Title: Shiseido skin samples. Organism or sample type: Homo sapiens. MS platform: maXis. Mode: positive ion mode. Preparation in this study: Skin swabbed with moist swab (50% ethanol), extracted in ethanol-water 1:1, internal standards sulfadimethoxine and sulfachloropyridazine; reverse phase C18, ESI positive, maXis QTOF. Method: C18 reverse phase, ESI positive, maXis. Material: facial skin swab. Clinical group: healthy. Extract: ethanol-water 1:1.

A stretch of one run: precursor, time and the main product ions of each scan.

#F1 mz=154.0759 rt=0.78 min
154.076:999 133.018:123 114.045:109 105.039:108 134.060:103 144.026:89 115.007:81 151.026:79 96.033:75 132.043:72

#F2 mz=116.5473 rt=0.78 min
105.039:999 114.046:928 115.003:229

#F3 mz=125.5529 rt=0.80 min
84.961:999 114.046:888 97.067:426 105.035:426 89.962:344 78.996:337 120.977:337 115.004:292 87.027:281 115.017:248

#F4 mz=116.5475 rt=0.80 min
114.045:999 105.039:906 115.006:303 87.029:256 107.035:210 78.022:194 96.034:181 114.931:174 105.142:29

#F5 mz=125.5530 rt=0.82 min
114.045:999 105.039:925 96.033:301 84.962:294 99.004:287 97.012:270 100.992:248 114.140:220 116.028:168 106.991:105

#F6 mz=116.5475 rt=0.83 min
114.045:999 105.040:749 96.032:226 115.008:114 87.027:111 114.000:110 100.989:105

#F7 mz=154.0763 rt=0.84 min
154.076:999 105.039:107 114.044:102 134.060:62 151.028:58 125.054:54 133.017:39 96.034:32 115.007:23 143.065:8

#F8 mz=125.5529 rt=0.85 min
114.048:999 105.041:493 115.008:374 117.049:254 84.962:204 89.938:180 107.950:143 106.966:141 117.115:44

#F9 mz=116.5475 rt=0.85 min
114.044:999 115.007:383 96.033:294 105.037:178 115.040:98 88.036:88 96.998:72

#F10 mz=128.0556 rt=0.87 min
114.044:999 105.039:589 96.033:165 117.048:128 115.006:55 115.042:46 126.055:37 78.026:26 96.996:26 123.051:25

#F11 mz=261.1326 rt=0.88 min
261.131:999 237.064:276 219.053:185 209.066:75 173.046:58 191.059:52 157.079:44 238.061:43 171.031:34 133.023:27

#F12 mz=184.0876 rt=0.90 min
126.045:999 184.086:592 154.077:485 159.969:304 117.037:196 134.060:184 177.987:177 144.029:164 96.033:160 128.045:159

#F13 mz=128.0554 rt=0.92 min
105.039:999 114.045:779 96.033:161 126.053:159 123.049:159 115.009:122 87.030:107 106.039:71 113.995:56 116.015:51

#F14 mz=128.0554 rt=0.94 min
105.038:999 114.045:925 123.050:167 117.052:102 115.007:97 96.036:85 126.055:77 87.032:43 78.026:41 99.002:39

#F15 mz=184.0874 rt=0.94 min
184.086:999 117.039:663 159.968:441 154.077:396 126.048:330 144.029:272 143.999:167 135.048:155 78.023:148 106.964:126

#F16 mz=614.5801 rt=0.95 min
154.075:999 548.028:609 209.069:508 556.541:508 547.554:407 307.106:299 157.084:277 202.951:250 321.924:245 455.948:241

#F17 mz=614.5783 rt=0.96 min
547.529:999 154.076:899 307.140:299 191.056:169 455.939:132 556.548:126 467.966:120 479.324:119 548.007:117 483.004:116

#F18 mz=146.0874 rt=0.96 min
146.086:999 82.019:348 117.064:316 126.043:294 135.053:224 137.051:219 126.071:203 142.985:192 97.012:181 117.040:108

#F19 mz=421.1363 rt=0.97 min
287.042:999 241.035:939 157.085:850 259.045:746 305.053:740 217.105:400 421.137:305 307.139:164 193.058:149 211.067:147

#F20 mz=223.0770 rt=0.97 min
154.075:999 223.074:802 165.034:439 156.072:394 155.079:313 157.076:188 105.041:136 213.062:100 197.075:95 96.035:88

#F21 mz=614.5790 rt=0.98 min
154.075:999 547.528:697 191.057:276 358.980:154 307.141:146 96.034:143 549.517:135 568.043:128 556.540:127 452.001:117

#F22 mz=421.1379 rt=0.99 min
287.042:999 259.045:695 241.034:677 305.053:506 211.065:380 157.084:309 173.054:147 378.189:98 308.132:97 421.143:86

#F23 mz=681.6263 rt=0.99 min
154.076:999 547.533:715 307.141:507 556.531:177 614.571:173 548.026:120 308.162:85 191.059:79 459.931:74 155.077:70

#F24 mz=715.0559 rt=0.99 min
580.958:999 446.866:359 428.848:350 581.956:340 464.880:301 410.838:261 392.830:261 466.962:244 562.948:231 484.969:226

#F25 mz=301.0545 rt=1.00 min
273.059:999 255.044:575 197.005:390 215.017:369 223.075:341 205.067:252 283.176:245 288.976:182 224.079:128 256.052:127

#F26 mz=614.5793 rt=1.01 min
547.528:999 154.077:631 556.526:342 307.153:334 455.935:206 548.020:198 497.055:193 438.214:177 305.851:173 553.027:167

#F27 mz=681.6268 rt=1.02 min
154.076:999 547.527:376 307.148:247 556.542:168 548.030:164 614.574:122 156.069:90 191.061:84 209.069:81 565.993:71

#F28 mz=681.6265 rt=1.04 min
154.077:999 547.526:894 556.536:398 307.141:282 548.041:124 191.058:99 615.076:90 614.585:90 677.991:80 155.077:79

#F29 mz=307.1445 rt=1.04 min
305.159:999 191.059:289 231.014:256 222.008:208 251.027:203 154.072:179 238.918:168 209.086:166 233.067:162 307.147:160

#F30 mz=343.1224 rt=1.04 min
307.140:999 227.039:917 209.075:253 191.061:179 133.088:164 173.049:160 327.194:142 267.910:140 229.034:134 213.111:129
